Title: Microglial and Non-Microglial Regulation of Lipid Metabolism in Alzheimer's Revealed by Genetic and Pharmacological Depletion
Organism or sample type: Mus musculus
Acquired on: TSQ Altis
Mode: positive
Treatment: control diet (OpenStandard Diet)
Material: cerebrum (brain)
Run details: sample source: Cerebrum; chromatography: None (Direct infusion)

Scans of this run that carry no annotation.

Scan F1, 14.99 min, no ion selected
S >50%: 432.302; 486.167; 488.180; 532.334. M 15-50%: 430.583; 461.123; 472.187; 487.248; 508.152; 514.462; 519.500; 522.502; 530.672; 533.231; 536.462. W <15%: 433.477; 469.002; 477.417.

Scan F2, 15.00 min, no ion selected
S >50%: 432.108; 488.261; 532.257. M 15-50%: 427.795; 433.231; 444.129; 460.295; 472.443; 473.286; 486.407; 502.167; 508.368; 536.322; 567.335. W <15%: 402.584; 431.381; 458.317; 531.167.

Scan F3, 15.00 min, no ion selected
S >50%: 432.305; 486.263; 532.274. M 15-50%: 418.250; 422.175; 444.325; 445.093; 460.328; 467.750; 468.642; 472.592; 487.377; 508.290; 514.250; 536.484. W <15%: 472.086; 500.251; 544.917.

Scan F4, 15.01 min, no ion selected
S >50%: 432.203; 433.183; 508.142. M 15-50%: 412.251; 433.918; 444.456; 488.265; 510.697; 520.418; 532.339; 533.264; 537.585. W <15%: 410.000; 458.501; 470.179; 486.282; 496.003; 595.586.

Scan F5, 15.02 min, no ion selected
S >50%: 430.985; 432.221; 486.267. M 15-50%: 408.963; 433.222; 444.241; 458.266; 460.358; 484.501; 508.381; 532.273; 533.348; 576.095; 584.000. W <15%: 422.584; 470.498; 472.381; 487.417.

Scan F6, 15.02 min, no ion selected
S >50%: 432.227; 508.159; 532.204. M 15-50%: 422.417; 433.237; 436.335; 443.993; 472.318; 487.313; 492.842; 514.150; 533.337. W <15%: 426.255; 431.084; 471.165; 488.149; 496.421; 548.084.

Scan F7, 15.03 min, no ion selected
S >50%: 408.981; 432.169; 488.314; 532.132. M 15-50%: 406.762; 411.357; 433.425; 440.083; 470.187; 472.267; 485.027; 486.390; 500.917; 508.243; 510.932; 512.471; 517.668; 533.350.

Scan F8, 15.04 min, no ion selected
S >50%: 432.256; 433.294; 532.105. M 15-50%: 406.121; 458.476; 461.281; 486.078; 488.493; 489.600; 508.307; 522.918; 533.295; 537.311; 550.333; 581.083. W <15%: 457.417; 524.060; 577.668.

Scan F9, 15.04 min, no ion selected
S >50%: 432.268; 456.752; 472.374; 488.258; 514.632; 532.259; 533.305. M 15-50%: 401.000; 429.418; 433.069; 460.288; 480.800; 486.368; 487.482; 507.417; 508.214; 536.475; 565.067.

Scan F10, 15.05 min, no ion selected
S >50%: 432.301; 433.441; 470.224; 508.284; 520.169. M 15-50%: 412.417; 418.250; 446.585; 472.835; 474.501; 484.738; 488.284; 503.167; 532.279; 533.312; 538.250; 570.258; 596.515.

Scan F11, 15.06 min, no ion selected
S >50%: 432.208. M 15-50%: 433.246; 488.556; 532.198; 533.320. W <15%: 406.377; 414.348; 444.451; 455.097; 458.248; 460.346; 477.501; 486.281; 508.218; 514.585; 534.281; 545.286; 578.584.

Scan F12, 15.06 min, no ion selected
S >50%: 432.176; 532.276. M 15-50%: 431.405; 471.972; 492.917; 508.410; 510.529. W <15%: 409.287; 454.658; 462.334; 471.269; 479.086; 486.440; 488.031; 488.556; 502.083; 506.333; 590.500.
